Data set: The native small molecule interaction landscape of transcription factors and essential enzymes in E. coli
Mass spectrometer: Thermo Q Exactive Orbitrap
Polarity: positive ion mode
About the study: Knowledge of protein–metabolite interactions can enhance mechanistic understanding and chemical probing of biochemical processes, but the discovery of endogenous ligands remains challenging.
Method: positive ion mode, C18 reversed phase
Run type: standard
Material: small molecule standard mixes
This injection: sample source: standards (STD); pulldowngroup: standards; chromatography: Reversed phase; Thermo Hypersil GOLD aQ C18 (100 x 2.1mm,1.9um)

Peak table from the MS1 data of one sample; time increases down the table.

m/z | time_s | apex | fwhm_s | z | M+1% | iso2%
702.414 | 502 | 7.6e4 | 9 | - | - | -
287.276 | 502 | 6.7e4 | 19 | - | - | -
207.174 | 502 | 5.1e4 | 15 | - | - | -
225.110 | 502 | 4.7e4 | 16 | - | - | -
197.117 | 502 | 4.3e4 | 6 | - | - | -
829.726 | 503 | 1.9e5 | 69 | - | - | -
661.437 | 503 | 5.6e4 | 4 | - | - | -
323.220 | 503 | 5.5e4 | 17 | - | - | -
299.258 | 503 | 5.2e4 | 67 | - | - | -
904.002 | 503 | 4.6e4 | 6 | - | - | -
681.445 | 504 | 1.9e5 | 14 | 1 | 46 | -
626.384 | 504 | 5.5e4 | 9 | - | - | -
734.649 | 504 | 5.3e4 | 14 | - | - | -
275.164 | 504 | 4.3e4 | 21 | - | - | -
584.561 | 505 | 6.4e4 | 33 | - | - | -
239.089 | 506 | 4.2e4 | 11 | - | - | -
305.303 | 508 | 2.7e5 | 64 | - | - | -
563.576 | 508 | 8.1e4 | 15 | - | - | -
177.993 | 508 | 4.6e4 | 9 | - | - | -
251.164 | 508 | 4.3e4 | 13 | - | - | -
201.073 | 508 | 4.2e4 | 7 | - | - | -
758.222 | 509 | 2.2e5 | 6 | 1 | 67 | 54
866.556 | 509 | 4.8e4 | 23 | - | - | -
417.346 | 509 | 4.6e4 | 13 | - | - | -
267.232 | 510 | 4.3e4 | 54 | - | - | -
399.199 | 510 | 4.0e4 | 8 | - | - | -
698.255 | 511 | 3.8e5 | 6 | 1 | 61 | 46
430.914 | 511 | 1.9e5 | 8 | - | - | -
158.964 | 511 | 1.6e5 | 8 | - | - | -
351.306 | 511 | 9.0e4 | 10 | - | - | -
819.560 | 511 | 6.5e4 | 6 | - | - | -
655.648 | 511 | 6.3e4 | 15 | - | - | -
341.323 | 511 | 5.6e4 | 14 | - | - | -
293.245 | 511 | 5.5e4 | 8 | - | - | -
311.220 | 511 | 4.5e4 | 8 | - | - | -
249.258 | 511 | 4.4e4 | 7 | - | - | -
814.604 | 512 | 5.8e4 | 7 | - | - | -
245.099 | 512 | 4.1e4 | 9 | - | - | -
568.566 | 513 | 5.9e4 | 10 | - | - | -
624.624 | 513 | 5.2e4 | 13 | - | - | -
